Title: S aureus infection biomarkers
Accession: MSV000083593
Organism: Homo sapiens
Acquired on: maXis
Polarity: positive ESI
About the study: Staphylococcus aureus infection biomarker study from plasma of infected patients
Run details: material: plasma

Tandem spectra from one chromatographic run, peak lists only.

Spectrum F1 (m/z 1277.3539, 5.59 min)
strong [>10%]: 571.179	615.169	616.173	617.177	1231.347	1232.354	1233.356
weak [<10%]: 498.150	572.180	597.155	613.175	614.179	618.184	1229.346	1230.362	1234.364

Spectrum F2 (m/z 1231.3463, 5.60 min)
strong [>10%]: 571.178	615.168	616.172	617.176	1231.349
weak [<10%]: 498.150	572.183	597.157	613.175	614.174	618.176	1229.359

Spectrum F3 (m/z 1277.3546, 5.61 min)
strong [>10%]: 571.178	615.169	616.173	617.177	1231.352	1232.352	1233.352
weak [<10%]: 498.150	572.177	597.156	613.175	614.178	1213.347	1229.345	1230.359	1234.359

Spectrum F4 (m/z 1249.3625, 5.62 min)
strong [>10%]: 571.178	614.176	615.171	616.174	617.181	1231.350	1232.353	1233.356
weak [<10%]: 498.143	569.175	572.183	597.163	613.175	618.181	1074.328	1229.355	1230.360	1249.355

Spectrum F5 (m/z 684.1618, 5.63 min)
strong [>10%]: 498.146	521.134	522.137	539.147	579.141	592.171	594.169	595.172	612.178	626.159	638.158	639.163	656.172	657.170	658.173
weak [<10%]: 499.148	535.149	582.174

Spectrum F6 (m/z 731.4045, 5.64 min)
strong [>10%]: 180.101	181.104	207.090	303.169	429.238	430.242
weak [<10%]: 124.077	184.074	195.147	208.093	235.096	304.175	401.236	431.249	616.165	617.179	672.126	690.145

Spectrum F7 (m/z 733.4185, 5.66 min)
strong [>10%]: 180.101	181.104	207.091	429.239	430.240
weak [<10%]: 120.081	181.081	184.072	195.148	208.096	303.169	305.187	386.224	401.213	401.248	431.249	616.176	690.158

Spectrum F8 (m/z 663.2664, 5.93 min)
strong [>10%]: 299.138	300.135	329.113
weak [<10%]: 104.107	115.038	184.073	188.068	229.097	231.110	233.089	240.142	256.122	269.093	301.116	305.126	313.155	330.115	332.147

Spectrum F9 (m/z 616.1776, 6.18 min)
strong [>10%]: 557.164	558.158	616.178
weak [<10%]: 239.129	277.131	323.115	437.347	555.172	557.112	559.167	572.142	613.325	614.169

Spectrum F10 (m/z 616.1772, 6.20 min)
strong [>10%]: 557.163	558.169	616.174
weak [<10%]: 147.051	149.002	184.070	283.015	381.074	497.134	498.152	555.127	555.176	557.108	558.014	559.161	598.159	613.280	614.181

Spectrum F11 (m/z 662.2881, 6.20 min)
strong [>10%]: 255.113	313.154	314.161
weak [<10%]: 115.037	148.075	184.070	188.067	190.086	229.103	283.108	301.151	329.151	331.131	341.151	349.143	455.177	456.187	457.190

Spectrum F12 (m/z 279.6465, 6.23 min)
strong [>10%]: 98.984	104.105	112.991	124.999	162.947	172.952	181.025	184.073	185.074	190.961	198.966	216.978	240.099
weak [<10%]: 86.097	118.920	136.931	146.997	228.979

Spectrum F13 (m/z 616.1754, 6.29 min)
strong [>10%]: 557.166	558.165	616.176
weak [<10%]: 95.087	104.104	184.069	235.042	286.985	314.277	331.189	399.182	437.207	543.145	555.163	556.151	557.076	558.007	614.200

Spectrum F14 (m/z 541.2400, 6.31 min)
strong [>10%]: 104.106	184.072	483.249
weak [<10%]: 86.097	125.000	146.981	185.077	337.273	484.251	526.331

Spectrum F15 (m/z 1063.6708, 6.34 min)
strong [>10%]: 104.106	184.072	520.339	521.342	544.339	545.342	1063.672
weak [<10%]: 185.075	483.247	502.328	522.344	526.328	542.321	543.324	546.346

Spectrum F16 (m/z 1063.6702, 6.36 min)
strong [>10%]: 104.105	184.072	483.244	520.338	521.342	542.324	544.339	545.344	1063.676
weak [<10%]: 105.108	185.076	502.328	522.345	526.326	527.329	543.318	546.343	566.321

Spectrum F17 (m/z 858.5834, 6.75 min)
strong [>10%]: 104.106	485.263	486.265	544.337	545.339
weak [<10%]: 105.108	146.981	487.273	546.341

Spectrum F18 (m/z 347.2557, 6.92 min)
strong [>10%]: 133.029	147.079	151.039	152.044	161.061	175.075	179.067	180.080
weak [<10%]: 105.036	105.068	107.050	133.059	134.069	135.049	145.065	147.044	171.081	193.085

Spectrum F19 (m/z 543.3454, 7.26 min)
strong [>10%]: 104.106	146.981	184.073	299.062	341.300	487.277
weak [<10%]: 86.095	240.099	281.051	283.029	300.061	301.058	334.960	443.251	477.231	488.280	506.359	507.369

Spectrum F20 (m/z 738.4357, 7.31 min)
strong [>10%]: 145.067	147.047	184.072	191.074
weak [<10%]: 133.086	164.082	185.071	189.090	195.051	235.098	239.069	239.099	241.094	249.086	300.056	425.229	601.507

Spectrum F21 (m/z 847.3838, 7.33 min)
strong [>10%]: 184.072	299.057	300.059	847.381
weak [<10%]: 89.060	147.046	191.074	281.043	284.049	301.060	302.064	303.046	327.081	433.225	478.322	487.273	502.329	813.587

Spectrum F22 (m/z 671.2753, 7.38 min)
strong [>10%]: 184.075	301.059	671.274
weak [<10%]: 96.014	104.108	179.103	280.988	299.053	300.060	302.064	326.140	370.185	502.303

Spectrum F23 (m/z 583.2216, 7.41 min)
strong [>10%]: 184.074	583.222
weak [<10%]: 161.007	217.045	291.131	388.355	439.345

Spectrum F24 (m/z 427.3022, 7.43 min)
strong [>10%]: 207.090	427.302
weak [<10%]: 109.101	169.038	184.069	216.982	238.082	337.205

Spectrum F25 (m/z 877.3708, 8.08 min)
strong [>10%]: 184.073	305.982	877.369
weak [<10%]: 86.080	147.048	185.077	225.043	268.007	284.998	286.017	355.068	356.074	357.067	358.069

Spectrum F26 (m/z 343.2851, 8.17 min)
strong [>10%]: 125.002	184.072	264.268	265.274
weak [<10%]: 119.050	124.986	184.031

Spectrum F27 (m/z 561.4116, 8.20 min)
strong [>10%]: 559.398	561.412
weak [<10%]: 95.089	165.095	184.074	185.012	211.037	225.044	264.261	269.110	281.176	311.232	335.222	337.243	339.242	340.258	437.318	543.393

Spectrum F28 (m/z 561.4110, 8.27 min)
strong [>10%]: 561.412
weak [<10%]: 148.040	149.122	174.992	184.075	197.078	264.269	281.169	283.184	289.189	301.061	337.209	339.246	340.243	559.135	559.397	559.527

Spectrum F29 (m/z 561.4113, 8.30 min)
strong [>10%]: 281.171	561.411
weak [<10%]: 109.088	165.124	184.074	247.231	263.080	265.256	279.153	282.181	283.188	284.190	334.166	339.252	340.255	543.403	558.394	559.393

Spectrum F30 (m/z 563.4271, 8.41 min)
strong [>10%]: 247.165	339.250	340.253	561.412	563.427
weak [<10%]: 184.074	189.000	205.001	233.035	241.019	337.237	341.267	341.298	374.214	375.222	415.238	433.242	507.280

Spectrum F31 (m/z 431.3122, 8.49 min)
strong [>10%]: 184.071	207.087	431.311
weak [<10%]: 124.998	127.030	165.021	170.992	174.985	189.012	202.028	208.094	214.997	215.034	230.098	299.135	329.253

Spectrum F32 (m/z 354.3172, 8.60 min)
strong [>10%]: 125.001	184.073	264.267
weak [<10%]: 95.070	115.963	185.075	257.262

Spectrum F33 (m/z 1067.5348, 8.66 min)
strong [>10%]: 147.045	184.072	191.072	496.361	1067.531
weak [<10%]: 131.074	133.086	148.046	149.053	226.045	235.098

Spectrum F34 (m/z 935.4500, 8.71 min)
strong [>10%]: 147.046	935.450
weak [<10%]: 89.059	144.072	145.065	146.070	149.050	167.055	184.073	185.077	189.094	191.071	233.120	299.065	301.062	305.981	657.370	932.533

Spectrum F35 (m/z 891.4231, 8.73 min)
strong [>10%]: 147.046	184.072	891.425
weak [<10%]: 89.060	115.078	121.030	125.001	145.063	149.046	185.074	191.070	284.004	299.070	305.945	305.979	627.520	628.528	629.557

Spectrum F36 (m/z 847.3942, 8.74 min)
strong [>10%]: 184.072	847.392
weak [<10%]: 103.019	104.105	115.078	125.001	145.072	145.103	147.049	148.047	185.079	186.074	189.092	191.060	193.069	299.056	502.327	844.612

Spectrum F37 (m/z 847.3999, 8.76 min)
strong [>10%]: 184.071	847.392
weak [<10%]: 124.997	133.082	137.133	147.042	185.076	189.093	191.071	255.093	262.049	283.995	313.276	478.331	586.511	603.542	701.373

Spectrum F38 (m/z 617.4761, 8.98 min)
strong [>10%]: 337.231	339.251	540.007	558.010	617.478
weak [<10%]: 135.104	161.136	184.073	225.043	264.264	335.223	338.241	340.258	351.962	455.982	475.988	477.987	615.469

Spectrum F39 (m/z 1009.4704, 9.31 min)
strong [>10%]: 144.073	147.045	191.070	405.907	1009.462
weak [<10%]: 133.085	145.071	177.111	189.094	205.133	206.042	219.121	235.105	263.109	389.919	525.294	569.310	657.374

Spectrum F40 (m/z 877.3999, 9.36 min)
strong [>10%]: 147.047	184.072	877.401
weak [<10%]: 145.065	177.109	185.076	186.079	191.073	195.049	225.045	283.994	305.983	569.319

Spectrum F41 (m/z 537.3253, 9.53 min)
strong [>10%]: 253.041	281.291	282.279	283.284	299.307	309.108	310.108	365.166	366.168
weak [<10%]: 177.010	254.047	271.050	327.112	364.184	383.180	421.235	499.280	537.330

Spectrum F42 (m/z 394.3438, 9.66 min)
strong [>10%]: 134.095	184.071	264.269	394.346
weak [<10%]: 149.021	150.028	200.025	335.176

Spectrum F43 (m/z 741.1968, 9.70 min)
strong [>10%]: 167.055	184.073	225.043	239.094	281.052	299.060	300.063	313.274	344.976	359.023	360.028	415.041	599.503	600.503
weak [<10%]: 285.010	301.061	361.027	416.039

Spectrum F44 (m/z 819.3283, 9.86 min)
strong [>10%]: 184.072	819.329
weak [<10%]: 124.998	145.068	147.046	148.049	185.077

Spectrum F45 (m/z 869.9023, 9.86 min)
strong [>10%]: 133.086	145.065	147.046	165.048	167.054	177.112	189.098	191.069	195.051	221.137	235.097	299.061	301.057	481.254	866.352	867.312	867.352	869.908

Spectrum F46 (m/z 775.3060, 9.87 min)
strong [>10%]: 184.072	385.274	775.303
weak [<10%]: 145.067	147.042	184.035	185.080	189.092	225.045	285.002	299.063	355.074	360.038	386.280	390.279	429.085	595.462	772.625

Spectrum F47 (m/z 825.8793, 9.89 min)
strong [>10%]: 133.084	147.048	184.073	191.074	225.048	825.879
weak [<10%]: 89.059	145.065	148.041	189.091	193.072	233.115	239.094	305.981	393.204	525.291	613.341	823.322

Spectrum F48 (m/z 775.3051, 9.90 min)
strong [>10%]: 184.071	385.272	775.302
weak [<10%]: 105.071	124.997	145.066	147.047	185.075	186.078	189.089	195.096	225.045	235.094	355.069	359.029	386.269	392.287	745.410

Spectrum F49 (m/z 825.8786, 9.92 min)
strong [>10%]: 133.084	145.066	147.047	184.072	185.074	189.091	191.072	193.065	305.985	525.280	825.879
weak [<10%]: 177.110	186.075	192.074	195.052	219.116	299.066	657.364

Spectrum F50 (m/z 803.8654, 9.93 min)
strong [>10%]: 145.066	146.980	147.047	184.072	747.493	803.858
weak [<10%]: 148.046	167.054	184.042	185.071	191.075	195.049	225.040	239.097	621.469	623.499	624.481	745.478

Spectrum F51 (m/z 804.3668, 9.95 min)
strong [>10%]: 146.981	147.046	184.072	804.370
weak [<10%]: 145.063	185.076	191.074	193.073	225.040	239.092	355.064	599.502	603.531	621.481	623.502	745.471	747.465	747.498

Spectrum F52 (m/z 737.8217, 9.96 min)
strong [>10%]: 147.046	184.073	185.075	186.075	599.514
weak [<10%]: 76.996	125.000	145.072	164.011	166.089	193.070	225.042	299.064	313.269	314.285	600.506	734.576	737.819

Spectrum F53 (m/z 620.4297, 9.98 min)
strong [>10%]: 331.955	393.971	413.975	415.972	455.985	475.992	477.987	540.004	558.015	620.425
weak [<10%]: 289.944	351.959	395.966	451.352	452.361	457.983	541.008	605.403

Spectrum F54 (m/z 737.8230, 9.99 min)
strong [>10%]: 147.046	184.073	185.075	599.499	737.828
weak [<10%]: 77.005	105.067	163.041	165.083	177.105	186.080	191.072	203.179	299.064	313.280	361.270	597.481	600.490

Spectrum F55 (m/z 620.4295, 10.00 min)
strong [>10%]: 393.969	413.976	415.971	452.362	455.987	475.992	477.991	540.006	558.016	620.428
weak [<10%]: 289.943	329.957	331.952	351.958	353.953	451.357	457.986	541.011

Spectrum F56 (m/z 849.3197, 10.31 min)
strong [>10%]: 145.067	147.047	191.073	233.113	849.320
weak [<10%]: 115.074	133.087	148.046	165.054	177.109	184.073	189.085	191.095	192.084	225.038	299.063	355.066	359.032

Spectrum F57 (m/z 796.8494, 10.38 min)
strong [>10%]: 184.072	185.080
weak [<10%]: 120.964	133.082	147.046	149.043	191.066	794.513	794.586

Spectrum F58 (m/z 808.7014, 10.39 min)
strong [>10%]: 146.982	184.071	185.075
weak [<10%]: 135.120	145.065	147.041	148.046	177.107	265.103	623.515	624.500	625.511	626.509	746.485	805.303	806.311	806.552	806.593

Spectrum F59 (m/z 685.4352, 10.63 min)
strong [>10%]: 685.436
weak [<10%]: 685.261

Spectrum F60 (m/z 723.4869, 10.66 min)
strong [>10%]: 439.205	495.267	496.266	551.326	552.330	607.391	608.397	663.450	664.447	685.437	686.436
weak [<10%]: 440.205	497.271	551.259	553.316	553.339	609.401	685.333

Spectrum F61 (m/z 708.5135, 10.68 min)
strong [>10%]: 439.202	495.264	496.270	497.277	551.329	552.328	607.390	608.395	663.455	664.459
weak [<10%]: 384.140	439.158	440.204	553.335	607.265	609.403	665.461	708.513

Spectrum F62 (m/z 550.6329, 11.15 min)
strong [>10%]: 550.629
weak [<10%]: 132.985	298.343

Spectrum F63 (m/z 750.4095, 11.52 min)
strong [>10%]: 709.379	710.390	711.383	712.380
weak [<10%]: 693.346	711.287	713.394

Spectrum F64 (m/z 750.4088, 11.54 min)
strong [>10%]: 709.379	710.382	711.378	712.379
weak [<10%]: 653.322	693.382	710.458

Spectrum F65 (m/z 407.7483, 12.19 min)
strong [>10%]: 86.095	124.999	130.999	140.984	163.014	169.015	170.995	174.989	181.025	184.072	185.010	189.005	191.000	199.025	203.021	225.043	239.058	335.164

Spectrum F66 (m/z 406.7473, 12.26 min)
strong [>10%]: 86.095	124.998	163.014	181.026	184.072	189.007	241.054	255.068	255.995	283.108	331.138	331.213	333.152	334.161	335.166	336.175	351.159	353.174

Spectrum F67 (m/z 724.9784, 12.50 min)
strong [>10%]: 582.014	602.022	681.954	683.957	701.962	702.966	703.965	711.957
weak [<10%]: 562.000	622.030	637.939	663.959	684.960	685.955	701.845	704.965	712.956	724.978

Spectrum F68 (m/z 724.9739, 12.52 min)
strong [>10%]: 582.017	681.958	683.946	701.961	702.958	703.959	711.952
weak [<10%]: 561.011	599.928	602.030	617.943	622.029	637.935	661.945	663.948	685.951	713.942	724.979
